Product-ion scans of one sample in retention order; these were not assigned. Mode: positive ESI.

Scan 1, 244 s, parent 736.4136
Product m/z	int
144.077	429
199.126	429
355.161	436
597.675	444
632.037	538
700.685	436
733.918	567
736.412	10000

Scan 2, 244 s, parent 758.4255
Product m/z	int
175.120	649
505.851	484
524.793	627
536.778	638
548.815	759
559.319	627
585.187	682
643.270	803
661.198	682
666.676	638
716.284	715
756.433	440
758.424	10000

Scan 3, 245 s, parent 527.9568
Product m/z	int
133.087	480
163.033	586
189.044	1035
277.099	997
394.870	580
432.882	698
456.829	710
488.819	592
492.843	1004
506.812	486
525.286	2507
525.950	2849
526.289	4089
527.956	10000

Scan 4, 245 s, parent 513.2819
Product m/z	int
133.084	1199
144.078	1212
188.104	3135
199.124	1094
210.116	1041
232.128	1331
262.124	1134
331.203	857
431.953	870
481.467	909
492.990	870
511.279	3466
511.608	2372
513.281	10000

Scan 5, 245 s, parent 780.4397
Product m/z	int
569.278	819
591.328	681
617.354	704
653.865	761
780.438	10000

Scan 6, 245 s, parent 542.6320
Product m/z	int
177.118	651
240.114	678
350.877	637
395.480	685
428.850	1526
464.875	1241
465.875	657
498.489	685
506.791	644
507.502	644
510.005	651
540.627	2122
540.962	2915
542.632	10000

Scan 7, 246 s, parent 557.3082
Product m/z	int
133.084	955
135.105	361
146.094	531
177.111	804
422.822	336
446.804	351
472.914	361
502.756	361
513.114	370
545.735	356
552.123	351
555.301	2163
555.633	1399
557.307	10000

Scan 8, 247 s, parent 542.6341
Product m/z	int
133.087	2148
144.079	1132
168.107	1421
177.113	1917
232.131	1583
254.147	1455
276.157	1178
410.846	1132
428.857	2206
446.867	1409
464.870	2703
540.620	2576
540.960	1409
542.631	10000

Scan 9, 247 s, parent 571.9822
Product m/z	int
177.107	426
218.104	432
257.824	445
304.914	439
441.904	420
451.322	439
488.479	515
524.114	420
540.101	464
555.934	458
569.310	1303
569.974	1824
570.317	2308
571.984	10000

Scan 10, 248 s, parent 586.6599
Product m/z	int
133.088	558
146.095	396
177.112	524
188.104	477
221.142	383
232.128	383
244.105	439
262.125	409
287.168	430
530.774	460
566.778	464
584.653	2003
584.990	1832
586.657	10000

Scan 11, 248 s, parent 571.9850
Product m/z	int
133.088	1313
144.076	1462
155.098	1131
221.143	1643
243.143	1708
302.184	1131
393.217	1121
432.812	886
441.782	779
569.309	1729
569.815	747
569.974	2572
570.312	3309
571.986	10000

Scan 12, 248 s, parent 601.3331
Product m/z	int
117.096	313
144.078	465
210.115	313
219.799	327
221.138	399
243.144	356
459.815	346
512.834	313
559.817	361
594.336	389
599.331	2074
599.549	437
599.658	1642
601.333	10000

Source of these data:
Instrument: maXis
Method: C18 reversed-phase UPLC, maXis Q-TOF, positive ESI
Clinical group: chronic periodontitis
Time: month 3 (visit 3)
Project: Periodontitis
Accession: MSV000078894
